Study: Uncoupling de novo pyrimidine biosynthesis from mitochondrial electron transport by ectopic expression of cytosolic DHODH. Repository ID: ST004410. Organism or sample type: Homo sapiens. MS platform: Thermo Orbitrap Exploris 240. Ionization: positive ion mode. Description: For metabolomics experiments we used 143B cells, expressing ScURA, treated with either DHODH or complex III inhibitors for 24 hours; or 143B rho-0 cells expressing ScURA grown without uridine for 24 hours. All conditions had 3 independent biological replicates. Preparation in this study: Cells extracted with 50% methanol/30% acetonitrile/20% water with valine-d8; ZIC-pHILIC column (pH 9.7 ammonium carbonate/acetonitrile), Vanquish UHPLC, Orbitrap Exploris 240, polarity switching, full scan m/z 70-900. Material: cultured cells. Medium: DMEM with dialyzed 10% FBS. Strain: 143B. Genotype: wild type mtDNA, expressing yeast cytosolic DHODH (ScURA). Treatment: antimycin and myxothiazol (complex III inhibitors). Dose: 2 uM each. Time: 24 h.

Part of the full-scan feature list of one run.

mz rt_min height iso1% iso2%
171.149 0.36 6.3e5 - -
217.107 0.36 1.8e5 - -
85.076 0.40 7.4e5 - -
103.087 0.40 3.4e5 - -
171.149 0.44 5.9e5 - -
212.098 0.63 8.5e4 - -
85.076 0.69 5.0e5 - -
103.087 0.69 2.1e5 - -
190.107 0.72 6.4e5 - -
195.123 0.75 3.3e5 - -
85.076 0.79 5.7e5 - -
98.071 0.79 3.2e5 - -
194.085 0.83 6.1e5 - -
103.087 0.83 2.4e5 - -
190.107 0.85 6.4e5 - -
445.165 0.93 8.3e4 18 -
212.099 0.94 7.7e4 19 -
190.107 0.98 6.6e5 - -
475.297 1.07 5.4e5 - -
237.087 1.07 4.4e5 - -
61.031 1.07 3.4e5 - -
652.344 1.07 2.6e5 - -
571.263 1.07 2.3e5 - -
497.280 1.07 1.1e5 - -
413.266 1.09 9.2e5 25 -
452.337 1.09 5.4e5 24 -
504.324 1.09 4.7e5 - -
563.296 1.09 4.6e5 29 -
568.457 1.09 2.6e5 53 -
637.494 1.09 2.4e5 - -
702.214 1.09 2.3e5 - -
704.437 1.09 2.2e5 - -
371.316 1.09 2.1e5 - -
429.240 1.09 2.1e5 - -
744.511 1.09 1.7e5 - -
878.577 1.09 1.5e5 - -
445.120 1.09 1.3e5 - -
74.060 1.09 7.8e4 - -
690.458 1.10 9.2e5 39 -
371.101 1.10 6.7e5 - -
359.125 1.10 6.5e5 21 -
706.453 1.10 6.2e5 48 -
746.484 1.10 4.7e5 54 -
554.177 1.10 4.6e5 42 46
436.342 1.10 4.4e5 - -
628.195 1.10 4.3e5 49 -
122.302 1.10 3.8e5 - -
297.082 1.10 2.9e5 - -
546.257 1.10 2.3e5 - -
612.163 1.10 2.3e5 56 -
679.419 1.10 2.2e5 - -
472.226 1.10 2.1e5 - -
411.156 1.10 2.1e5 - -
672.448 1.10 1.9e5 - -
576.411 1.10 1.8e5 - -
703.213 1.10 1.7e5 - -
722.499 1.10 1.6e5 - -
97.821 1.10 1.6e5 - -
623.356 1.10 1.5e5 - -
638.328 1.10 1.4e5 - -
74.940 1.10 1.4e5 - -
223.064 1.10 1.3e5 - -
373.098 1.10 1.2e5 - -
838.559 1.10 1.2e5 - -
478.178 1.12 1.1e6 31 16
806.570 1.12 9.7e5 - -
510.186 1.12 7.7e5 22 20
492.195 1.12 7.7e5 27 -
494.347 1.12 6.1e5 42 -
783.573 1.12 5.4e5 - -
626.216 1.12 5.1e5 44 -
754.537 1.12 5.1e5 - -
471.177 1.12 4.8e5 - -
757.557 1.12 4.1e5 - -
389.112 1.12 3.7e5 - -
122.050 1.12 3.6e5 - -
442.162 1.12 3.3e5 - -
550.447 1.12 3.3e5 38 -
297.108 1.12 3.3e5 - -
688.442 1.12 3.0e5 - -
675.544 1.12 3.0e5 - -
778.538 1.12 2.9e5 - -
538.145 1.12 2.9e5 39 -
776.580 1.12 2.8e5 53 -
476.184 1.12 2.4e5 - -
114.044 1.12 2.2e5 - -
502.317 1.12 1.9e5 - -
496.183 1.12 1.7e5 - -
365.207 1.12 1.7e5 - -
624.313 1.12 1.5e5 - -
403.233 1.12 1.0e5 - -
507.234 1.13 9.4e5 30 -
489.225 1.13 4.8e5 - -
804.554 1.13 4.0e5 50 -
412.378 1.13 4.0e5 - -
71.085 1.13 3.8e5 - -
680.480 1.13 3.4e5 47 -
463.131 1.13 3.2e5 - -
728.522 1.13 2.4e5 56 -
226.925 1.13 2.4e5 - -
480.158 1.13 2.3e5 - -
167.034 1.13 2.0e5 - -
81.395 1.13 1.8e5 - -
396.384 1.13 1.6e5 - -
84.286 1.13 1.1e5 - -
283.175 1.13 1.1e5 - -
256.175 1.13 1.0e5 - -
678.507 1.15 7.1e5 39 -
706.539 1.15 6.8e5 56 -
718.538 1.15 2.7e5 50 -
610.184 1.15 2.7e5 - -
830.568 1.15 2.4e5 - -
678.471 1.15 2.2e5 - -
113.132 1.15 2.1e5 - -
471.351 1.15 2.0e5 - -
417.336 1.15 2.0e5 - -
655.421 1.15 1.7e5 - -
748.549 1.15 1.5e5 - -
673.528 1.15 1.4e5 - -
432.178 1.15 1.4e5 - -
122.550 1.15 1.3e5 - -
577.368 1.15 1.2e5 - -
760.586 1.16 1.1e6 48 17
782.570 1.16 1.0e6 - -
780.555 1.16 8.0e5 50 -
784.586 1.16 7.5e5 45 -
807.573 1.16 4.6e5 - -
832.585 1.16 4.3e5 68 -
744.554 1.16 3.3e5 34 -
460.172 1.16 2.6e5 - -
330.246 1.16 2.4e5 - -
394.353 1.16 2.1e5 - -
664.458 1.16 1.8e5 - -
338.342 1.16 1.6e5 - -
532.385 1.16 1.6e5 - -
414.321 1.16 1.6e5 - -
555.354 1.16 1.5e5 - -
855.575 1.16 1.5e5 - -
165.055 1.16 1.5e5 - -
419.316 1.16 1.4e5 - -
339.289 1.16 1.4e5 - -
472.182 1.16 1.3e5 - -
786.601 1.18 7.9e5 51 -
756.555 1.18 7.4e5 - -
650.439 1.18 5.9e5 47 -
520.194 1.18 5.9e5 - -
701.559 1.18 5.6e5 47 -
703.575 1.18 3.9e5 61 -
400.244 1.18 3.6e5 - -
226.927 1.18 3.4e5 - -
280.162 1.18 3.3e5 - -
755.541 1.18 3.0e5 - -
746.569 1.18 2.8e5 - -
472.172 1.18 2.5e5 - -
383.218 1.18 2.3e5 - -
663.454 1.18 2.1e5 - -
261.148 1.18 1.6e5 - -
628.212 1.18 1.5e5 - -
700.487 1.18 1.3e5 - -
380.337 1.18 1.3e5 - -
530.288 1.19 4.0e5 - -
502.183 1.19 3.6e5 - -
441.158 1.19 3.1e5 - -
676.455 1.19 2.6e5 47 -
454.162 1.19 2.2e5 - -
400.306 1.19 2.0e5 - -
718.575 1.19 1.8e5 - -
237.127 1.19 1.7e5 - -
854.571 1.19 1.6e5 - -
344.173 1.19 1.5e5 - -
444.331 1.19 1.4e5 - -
333.300 1.19 1.4e5 - -
484.328 1.19 1.2e5 - -
810.600 1.21 3.1e5 - -
488.158 1.21 2.3e5 - -
806.052 1.21 2.0e5 - -
509.380 1.21 1.6e5 - -
752.522 1.21 1.6e5 - -
131.070 1.21 1.2e5 - -
553.276 1.21 1.2e5 - -
470.347 1.22 6.0e5 - -
733.237 1.22 2.9e5 - -
567.291 1.22 2.3e5 - -
271.227 1.22 2.1e5 - -
396.246 1.22 1.8e5 - -
408.369 1.22 1.8e5 - -
806.253 1.22 1.5e5 - -
392.186 1.22 1.4e5 - -
352.321 1.22 1.3e5 - -
488.357 1.22 1.3e5 - -
350.290 1.22 8.5e4 - -
343.169 1.24 4.8e5 - -
278.183 1.24 2.2e5 - -
879.681 1.24 2.0e5 - -
378.206 1.24 1.9e5 - -
572.334 1.24 1.5e5 - -
357.148 1.24 1.1e5 - -
315.174 1.26 1.1e6 - -
350.327 1.26 3.5e5 - -
299.258 1.26 3.3e5 - -
